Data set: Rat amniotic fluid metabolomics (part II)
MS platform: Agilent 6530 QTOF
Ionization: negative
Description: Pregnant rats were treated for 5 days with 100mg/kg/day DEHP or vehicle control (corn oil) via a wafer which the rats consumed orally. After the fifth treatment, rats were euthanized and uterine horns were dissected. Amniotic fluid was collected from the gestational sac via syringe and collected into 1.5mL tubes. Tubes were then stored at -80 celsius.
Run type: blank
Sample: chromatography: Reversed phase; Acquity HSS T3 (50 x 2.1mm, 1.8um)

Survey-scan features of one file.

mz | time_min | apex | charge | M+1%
164.932 | 2.64 | 2.9e3 | - | -
371.120 | 2.64 | 1.7e3 | - | -
698.323 | 2.65 | 5.8e3 | 1 | 30
317.066 | 2.65 | 2.8e3 | 1 | 19
216.980 | 2.65 | 1.6e3 | - | -
102.957 | 2.66 | 2.2e3 | - | -
218.982 | 2.70 | 1.8e3 | - | -
464.215 | 2.72 | 4.5e3 | 1 | 25
157.011 | 2.74 | 6.1e3 | 1 | 10
168.030 | 2.74 | 4.5e3 | - | -
119.036 | 2.76 | 4.7e3 | - | -
164.935 | 2.76 | 3.0e3 | - | -
148.980 | 2.77 | 1.7e3 | - | -
309.109 | 2.79 | 3.6e3 | - | -
227.997 | 2.80 | 3.9e3 | - | -
201.038 | 2.80 | 3.8e3 | - | -
180.973 | 2.83 | 2.5e3 | - | -
146.982 | 2.85 | 4.2e3 | - | -
215.035 | 2.85 | 2.5e3 | - | -
283.265 | 2.87 | 2.0e3 | - | -
295.958 | 2.90 | 3.0e3 | - | -
229.069 | 2.90 | 1.9e3 | - | -
331.934 | 2.90 | 1.6e3 | - | -
260.023 | 2.90 | 5.6e3 | - | -
185.043 | 2.91 | 3.8e3 | - | -
233.013 | 2.91 | 1.9e3 | - | -
308.965 | 2.97 | 1.9e3 | - | -
240.979 | 2.98 | 9.2e3 | 1 | 9
230.952 | 2.98 | 3.8e3 | - | -
370.962 | 2.98 | 2.0e3 | - | -
313.050 | 2.98 | 1.6e3 | - | -
302.949 | 2.99 | 2.8e3 | - | -
232.943 | 2.99 | 1.7e3 | - | -
194.046 | 3.00 | 3.8e3 | 1 | 16
285.005 | 3.00 | 3.0e3 | 1 | 18
87.046 | 3.00 | 2.0e3 | - | -
134.865 | 3.00 | 1.5e3 | - | -
343.066 | 3.02 | 1.7e3 | - | -
225.086 | 3.05 | 1.7e3 | - | -
150.056 | 3.05 | 1.5e3 | - | -
218.982 | 3.06 | 1.5e3 | - | -
181.991 | 3.09 | 9.3e3 | 1 | 13
203.997 | 3.09 | 2.0e3 | - | -
248.960 | 3.10 | 1.5e3 | - | -
164.931 | 3.12 | 3.2e3 | - | -
242.944 | 3.17 | 4.6e3 | - | -
356.099 | 3.21 | 3.9e3 | 1 | 19
211.084 | 3.22 | 3.7e3 | - | -
195.052 | 3.22 | 2.7e3 | - | -
190.928 | 3.26 | 1.5e3 | - | -
218.103 | 3.27 | 1.0e4 | - | -
407.983 | 3.27 | 1.8e3 | - | -
446.994 | 3.29 | 7.5e3 | 1 | 24
269.961 | 3.29 | 4.8e3 | - | -
324.016 | 3.29 | 3.6e3 | 1 | 16
341.965 | 3.29 | 3.0e3 | - | -
271.959 | 3.29 | 1.8e3 | 1 | 20
347.977 | 3.30 | 3.0e3 | - | -
409.949 | 3.30 | 1.5e3 | - | -
176.038 | 3.31 | 2.0e3 | - | -
352.047 | 3.36 | 5.2e3 | 1 | 20
194.046 | 3.38 | 5.5e3 | 1 | 16
315.001 | 3.38 | 1.7e3 | - | -
124.040 | 3.39 | 3.2e3 | - | -
868.368 | 3.42 | 1.8e3 | 1 | 30
278.113 | 3.43 | 2.0e3 | - | -
649.237 | 3.44 | 1.5e3 | 1 | 57
627.253 | 3.45 | 6.5e3 | 1 | 41
247.013 | 3.47 | 3.7e3 | - | -
253.031 | 3.47 | 2.4e3 | - | -
708.380 | 3.47 | 2.0e3 | 1 | 51
175.013 | 3.48 | 8.3e3 | - | -
229.069 | 3.48 | 7.0e3 | 1 | 15
71.051 | 3.48 | 3.0e3 | - | -
177.012 | 3.48 | 2.6e3 | - | -
369.201 | 3.49 | 1.6e3 | - | -
343.125 | 3.50 | 5.3e3 | - | -
345.122 | 3.50 | 1.7e3 | - | -
274.050 | 3.51 | 1.7e3 | - | -
253.117 | 3.52 | 2.5e3 | 1 | 21
438.075 | 3.53 | 4.6e3 | 1 | 28
253.119 | 3.53 | 2.7e3 | 1 | 20
265.131 | 3.53 | 2.6e3 | - | -
481.096 | 3.53 | 1.9e3 | - | -
264.041 | 3.53 | 1.6e3 | - | -
147.066 | 3.53 | 1.5e3 | - | -
370.077 | 3.54 | 4.7e3 | - | -
303.070 | 3.54 | 1.9e3 | - | -
300.072 | 3.54 | 1.7e3 | - | -
498.142 | 3.54 | 1.6e3 | - | -
145.051 | 3.55 | 9.3e3 | 1 | 9
242.058 | 3.55 | 1.7e3 | - | -
301.065 | 3.55 | 3.4e3 | - | -
650.210 | 3.55 | 2.9e3 | - | -
653.201 | 3.55 | 2.5e3 | 1 | 31
717.191 | 3.55 | 1.8e3 | 1 | 41
483.092 | 3.55 | 1.6e3 | 1 | 38
411.164 | 3.56 | 1.1e4 | 1 | 26
299.070 | 3.56 | 7.2e3 | - | -
214.000 | 3.56 | 7.2e3 | - | -
